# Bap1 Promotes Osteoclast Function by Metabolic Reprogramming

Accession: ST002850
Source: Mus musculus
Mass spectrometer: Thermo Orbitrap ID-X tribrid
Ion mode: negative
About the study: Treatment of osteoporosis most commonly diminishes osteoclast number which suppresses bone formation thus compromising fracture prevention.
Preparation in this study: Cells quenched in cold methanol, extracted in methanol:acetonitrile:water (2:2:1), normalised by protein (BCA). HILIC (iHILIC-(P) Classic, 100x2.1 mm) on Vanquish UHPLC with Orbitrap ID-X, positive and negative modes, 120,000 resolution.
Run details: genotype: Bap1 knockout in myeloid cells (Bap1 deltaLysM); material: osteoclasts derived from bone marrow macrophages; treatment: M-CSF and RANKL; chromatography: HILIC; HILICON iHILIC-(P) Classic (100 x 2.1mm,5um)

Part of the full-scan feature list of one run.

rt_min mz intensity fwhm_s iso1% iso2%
5.32 194.059 3.0e3 7 - -
5.32 586.912 2.4e3 11 113 -
5.32 190.959 2.1e3 16 - -
5.32 267.940 2.1e3 7 - -
5.32 284.949 1.9e3 7 - -
5.32 299.025 1.8e3 7 - -
5.32 116.959 1.8e3 18 - -
5.32 131.090 1.8e3 13 - -
5.32 325.184 1.7e3 11 - -
5.32 175.061 1.2e3 11 - -
5.32 166.051 1.1e3 11 - -
5.35 331.072 3.5e4 7 - -
5.35 89.024 3.4e4 26 - -
5.35 116.928 2.3e4 7 - -
5.35 234.044 2.2e4 9 - -
5.35 291.048 2.1e4 5 - -
5.35 194.906 1.5e4 7 - -
5.35 236.000 1.4e4 5 - -
5.35 179.056 1.3e4 7 - -
5.35 190.018 9.5e3 9 - -
5.35 168.006 6.7e3 11 - -
5.35 143.556 4.6e3 7 - -
5.35 170.997 4.2e3 9 - -
5.35 172.958 3.8e3 9 - -
5.35 167.046 2.8e3 7 - -
5.35 93.019 2.8e3 27 - -
5.35 439.937 2.6e3 7 - -
5.35 96.960 2.5e3 11 - -
5.35 168.050 2.4e3 11 - -
5.35 111.008 2.0e3 11 - -
5.35 141.030 2.0e3 16 - -
5.35 195.906 1.9e3 9 - -
5.35 198.954 1.7e3 13 - -
5.35 228.205 1.3e3 9 - -
5.35 144.056 1.3e3 11 - -
5.35 103.999 1.1e3 11 - -
5.38 101.024 2.6e4 13 - -
5.38 113.024 2.2e4 9 - -
5.38 433.113 3.1e3 11 - -
5.41 166.532 5.7e3 7 - -
5.41 364.089 5.0e3 11 - -
5.41 335.093 4.7e3 9 - -
5.41 611.046 4.0e3 7 - -
5.41 486.032 3.3e3 11 - -
5.41 367.103 2.1e3 9 - -
5.44 646.051 2.9e3 11 - -
5.47 124.017 1.4e4 12 - -
5.47 364.093 5.3e3 14 - -
5.47 123.965 3.7e3 9 - -
5.50 625.062 2.6e4 10 - -
5.50 374.037 8.6e3 12 - -
5.50 249.014 8.5e3 12 - -
5.50 488.115 6.9e3 9 - -
5.50 123.995 6.5e3 14 - -
5.50 128.007 5.8e3 10 - -
5.50 363.099 5.6e3 12 - -
5.50 173.093 4.7e3 14 - -
5.50 124.042 4.1e3 9 - -
5.50 123.972 3.8e3 12 - -
5.50 69.341 3.7e3 10 - -
5.50 123.923 3.6e3 10 - -
5.50 132.867 3.6e3 10 - -
5.50 646.040 3.2e3 7 - -
5.50 273.000 2.7e3 12 - -
5.50 753.075 2.7e3 7 - -
5.50 83.232 2.3e3 7 - -
5.53 79.957 3.0e4 19 - -
5.53 250.021 1.0e4 12 - -
5.53 69.341 8.5e3 9 - -
5.53 874.099 8.0e3 9 - -
5.53 521.036 7.7e3 12 - -
5.53 69.342 5.6e3 9 - -
5.53 124.422 5.1e3 12 - -
5.53 123.594 5.1e3 12 - -
5.53 83.232 2.0e3 9 - -
5.55 626.055 2.1e4 12 22 -
5.55 124.014 1.4e4 12 - -
5.55 171.041 1.3e4 12 - -
5.55 124.019 9.6e3 7 - -
5.55 123.998 9.0e3 17 - -
5.55 124.016 8.8e3 9 - -
5.55 81.961 5.3e3 9 - -
5.55 874.085 4.6e3 12 - -
5.55 521.029 4.3e3 14 - -
5.55 249.031 4.0e3 10 - -
5.55 123.991 2.6e3 14 - -
5.55 108.976 2.2e3 12 - -
5.58 124.011 2.2e4 14 - -
5.58 124.013 1.0e4 14 - -
5.61 271.004 3.0e4 19 - -
5.64 173.495 2.2e4 12 - -
5.64 96.969 1.5e4 10 - -
5.64 123.056 5.1e3 14 - -
5.64 205.160 5.1e3 26 - -
5.64 252.020 4.1e3 19 - -
5.67 293.176 3.3e4 15 32 -
5.67 86.515 3.0e4 8 - -
5.67 304.071 3.0e4 7 - -
5.67 178.051 2.4e4 20 - -
5.67 74.025 2.4e4 17 - -
